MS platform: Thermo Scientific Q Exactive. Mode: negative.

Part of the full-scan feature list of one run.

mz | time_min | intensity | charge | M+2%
493.491 | 17.28 | 4.6e5 | - | -
892.026 | 17.28 | 3.9e5 | - | -
674.978 | 17.28 | 3.8e5 | - | -
905.012 | 17.28 | 3.5e5 | - | -
920.546 | 17.28 | 3.3e5 | - | -
961.546 | 17.28 | 3.2e5 | - | -
987.011 | 17.28 | 1.7e5 | - | -
923.473 | 17.28 | 1.5e5 | - | -
973.026 | 17.29 | 4.8e5 | - | -
922.971 | 17.30 | 4.5e5 | - | -
940.512 | 17.30 | 3.7e5 | - | -
662.010 | 17.30 | 3.7e5 | - | -
688.944 | 17.30 | 3.0e5 | - | -
681.959 | 17.30 | 2.8e5 | - | -
143.999 | 17.30 | 2.6e5 | - | -
171.027 | 17.30 | 1.7e5 | - | -
262.875 | 17.30 | 1.6e5 | - | -
544.939 | 17.30 | 1.5e5 | - | -
201.020 | 17.30 | 1.5e5 | - | -
100.004 | 17.30 | 1.5e5 | - | -
542.007 | 17.30 | 1.4e5 | - | -
551.449 | 17.30 | 1.4e5 | - | -
636.492 | 17.30 | 1.4e5 | - | -
386.777 | 17.30 | 8.6e5 | - | -
224.015 | 17.30 | 6.0e5 | - | -
695.005 | 17.30 | 4.2e5 | - | -
751.971 | 17.30 | 4.0e5 | - | -
884.956 | 17.30 | 3.2e5 | - | -
156.001 | 17.30 | 3.1e5 | - | -
509.986 | 17.30 | 2.7e5 | - | -
742.991 | 17.30 | 1.8e5 | - | -
209.999 | 17.31 | 5.1e5 | - | -
915.485 | 17.31 | 5.1e5 | - | -
777.007 | 17.31 | 3.6e5 | - | -
548.955 | 17.31 | 2.9e5 | - | -
138.020 | 17.31 | 1.5e5 | - | -
340.989 | 17.31 | 1.4e5 | - | -
456.009 | 17.31 | 1.3e5 | - | -
387.272 | 17.31 | 9.4e5 | - | -
635.991 | 17.31 | 8.4e5 | - | -
469.358 | 17.31 | 4.1e5 | - | -
621.009 | 17.31 | 4.1e5 | - | -
554.039 | 17.31 | 3.7e5 | - | -
633.979 | 17.31 | 3.0e5 | - | -
804.462 | 17.31 | 2.8e5 | - | -
928.531 | 17.31 | 2.8e5 | - | -
845.463 | 17.31 | 2.5e5 | - | -
199.170 | 17.31 | 1.8e5 | - | -
718.962 | 17.31 | 1.7e5 | - | -
964.472 | 17.31 | 1.6e5 | - | -
636.043 | 17.31 | 1.6e5 | - | -
920.986 | 17.31 | 1.5e5 | - | -
95.025 | 17.31 | 1.4e5 | - | -
654.004 | 17.31 | 1.3e5 | - | -
646.018 | 17.32 | 7.1e5 | - | -
764.027 | 17.32 | 3.8e5 | - | -
468.710 | 17.32 | 3.0e5 | - | -
410.003 | 17.32 | 1.4e5 | - | -
673.995 | 17.32 | 1.2e5 | - | -
852.949 | 17.32 | 4.9e5 | - | -
109.041 | 17.32 | 4.7e5 | - | -
91.030 | 17.32 | 1.5e5 | - | -
817.508 | 17.33 | 4.7e5 | - | -
881.048 | 17.33 | 3.3e5 | - | -
774.974 | 17.33 | 3.0e5 | - | -
810.023 | 17.33 | 5.3e5 | - | -
932.525 | 17.33 | 5.0e5 | - | -
472.037 | 17.33 | 4.0e5 | - | -
374.005 | 17.33 | 3.9e5 | - | -
963.974 | 17.33 | 2.8e5 | - | -
245.997 | 17.33 | 2.8e5 | - | -
874.983 | 17.33 | 1.7e5 | - | -
882.472 | 17.33 | 1.5e5 | - | -
129.092 | 17.33 | 1.5e5 | - | -
797.542 | 17.34 | 8.5e5 | - | -
455.013 | 17.34 | 6.8e5 | - | -
911.491 | 17.34 | 4.9e5 | - | -
469.350 | 17.34 | 4.1e5 | - | -
886.465 | 17.34 | 3.7e5 | - | -
677.466 | 17.34 | 1.7e5 | - | -
529.986 | 17.34 | 1.7e5 | - | -
120.020 | 17.34 | 1.5e5 | - | -
101.011 | 17.34 | 1.2e5 | - | -
799.968 | 17.34 | 7.3e5 | - | -
717.016 | 17.34 | 6.8e5 | 1 | -
144.024 | 17.34 | 5.6e5 | - | -
858.510 | 17.34 | 4.5e5 | - | -
644.974 | 17.34 | 4.5e5 | - | -
685.976 | 17.34 | 4.2e5 | - | -
757.041 | 17.34 | 3.3e5 | - | -
735.005 | 17.35 | 9.0e5 | - | -
616.997 | 17.35 | 6.9e5 | - | -
429.023 | 17.35 | 6.5e5 | - | -
973.027 | 17.35 | 5.5e5 | - | -
633.537 | 17.35 | 5.2e5 | - | -
390.034 | 17.35 | 4.6e5 | - | -
710.977 | 17.35 | 4.2e5 | - | -
653.504 | 17.35 | 4.2e5 | - | -
562.970 | 17.35 | 3.5e5 | - | -
553.959 | 17.35 | 2.5e5 | - | -
993.493 | 17.35 | 2.4e5 | - | -
586.997 | 17.35 | 2.0e5 | - | -
262.875 | 17.35 | 1.5e5 | - | -
691.187 | 17.35 | 1.5e5 | - | -
862.503 | 17.35 | 8.5e5 | - | -
494.995 | 17.35 | 4.0e5 | - | -
546.473 | 17.35 | 3.8e5 | - | -
97.027 | 17.35 | 3.1e5 | - | -
646.518 | 17.35 | 1.4e5 | - | -
344.809 | 17.35 | 1.3e5 | - | -
729.944 | 17.35 | 1.2e5 | - | -
891.524 | 17.36 | 6.7e5 | - | -
899.011 | 17.36 | 4.8e5 | - | -
594.961 | 17.36 | 4.1e5 | - | -
113.993 | 17.36 | 4.1e5 | - | -
128.005 | 17.36 | 2.9e5 | - | -
981.012 | 17.36 | 2.7e5 | - | -
248.996 | 17.36 | 1.2e5 | - | -
751.481 | 17.36 | 7.5e5 | - | -
955.986 | 17.36 | 6.8e5 | - | -
903.505 | 17.36 | 5.8e5 | - | -
837.999 | 17.36 | 5.4e5 | - | -
469.358 | 17.36 | 4.2e5 | - | -
805.528 | 17.36 | 3.3e5 | - | -
800.469 | 17.36 | 3.1e5 | - | -
896.020 | 17.36 | 3.0e5 | - | -
180.041 | 17.36 | 1.7e5 | - | -
138.020 | 17.36 | 1.6e5 | - | -
817.008 | 17.37 | 7.5e5 | - | -
833.483 | 17.37 | 7.3e5 | - | -
674.538 | 17.37 | 5.2e5 | - | -
845.464 | 17.37 | 3.4e5 | - | -
695.006 | 17.37 | 3.2e5 | - | -
669.971 | 17.37 | 1.6e5 | - | -
551.451 | 17.37 | 1.5e5 | - | -
873.983 | 17.37 | 1.0e6 | - | -
610.969 | 17.37 | 9.7e5 | - | -
522.011 | 17.37 | 5.4e5 | - | -
468.702 | 17.37 | 5.0e5 | - | -
537.016 | 17.37 | 4.7e5 | - | -
940.012 | 17.37 | 4.5e5 | - | -
915.485 | 17.37 | 4.5e5 | - | -
823.011 | 17.37 | 4.3e5 | - | -
554.489 | 17.37 | 4.1e5 | - | -
997.489 | 17.37 | 3.2e5 | - | -
703.010 | 17.37 | 3.0e5 | - | -
630.959 | 17.37 | 1.7e5 | - | -
696.931 | 17.37 | 1.7e5 | - | -
129.092 | 17.37 | 1.5e5 | - | -
741.981 | 17.37 | 1.5e5 | - | -
203.032 | 17.37 | 1.5e5 | - | -
838.042 | 17.38 | 9.7e5 | - | -
944.005 | 17.38 | 8.6e5 | 2 | -
73.029 | 17.38 | 8.5e5 | - | -
885.963 | 17.38 | 6.9e5 | 1 | -
715.539 | 17.38 | 6.6e5 | - | -
858.009 | 17.38 | 6.0e5 | - | -
920.044 | 17.38 | 5.3e5 | 2 | -
985.508 | 17.38 | 5.1e5 | 2 | -
927.968 | 17.38 | 5.0e5 | - | -
863.004 | 17.38 | 4.9e5 | - | -
973.527 | 17.38 | 4.2e5 | - | -
956.487 | 17.38 | 4.1e5 | - | -
729.975 | 17.38 | 2.8e5 | - | -
387.266 | 17.38 | 9.2e5 | - | -
469.350 | 17.38 | 4.1e5 | - | -
605.017 | 17.38 | 3.7e5 | - | -
829.991 | 17.38 | 3.6e5 | - | -
884.956 | 17.38 | 3.2e5 | - | -
504.996 | 17.38 | 3.1e5 | - | -
501.005 | 17.38 | 1.7e5 | - | -
659.978 | 17.38 | 1.4e5 | - | -
265.017 | 17.39 | 6.1e5 | - | -
874.984 | 17.39 | 3.7e5 | - | -
636.491 | 17.39 | 2.6e5 | - | -
424.982 | 17.39 | 2.3e5 | - | -
555.016 | 17.39 | 1.7e5 | - | -
932.025 | 17.39 | 7.6e5 | 1 | -
914.985 | 17.39 | 7.0e5 | - | -
83.025 | 17.39 | 6.9e5 | - | -
698.998 | 17.39 | 6.8e5 | - | -
106.041 | 17.39 | 6.7e5 | - | -
860.994 | 17.39 | 6.5e5 | - | -
838.544 | 17.39 | 6.4e5 | - | -
624.483 | 17.39 | 5.5e5 | - | -
109.041 | 17.39 | 4.0e5 | - | -
992.993 | 17.39 | 3.1e5 | - | -
619.020 | 17.39 | 3.0e5 | - | -
156.001 | 17.39 | 2.9e5 | - | -
245.996 | 17.39 | 1.2e5 | - | -
653.003 | 17.40 | 9.2e5 | - | -
628.477 | 17.40 | 7.3e5 | - | -
962.048 | 17.40 | 6.5e5 | - | -
996.988 | 17.40 | 6.1e5 | - | -
869.990 | 17.40 | 6.0e5 | - | -
781.002 | 17.40 | 5.5e5 | - | -
769.022 | 17.40 | 5.4e5 | - | -
155.033 | 17.40 | 4.8e5 | - | -
451.988 | 17.40 | 4.7e5 | - | -
879.544 | 17.40 | 4.5e5 | - | -
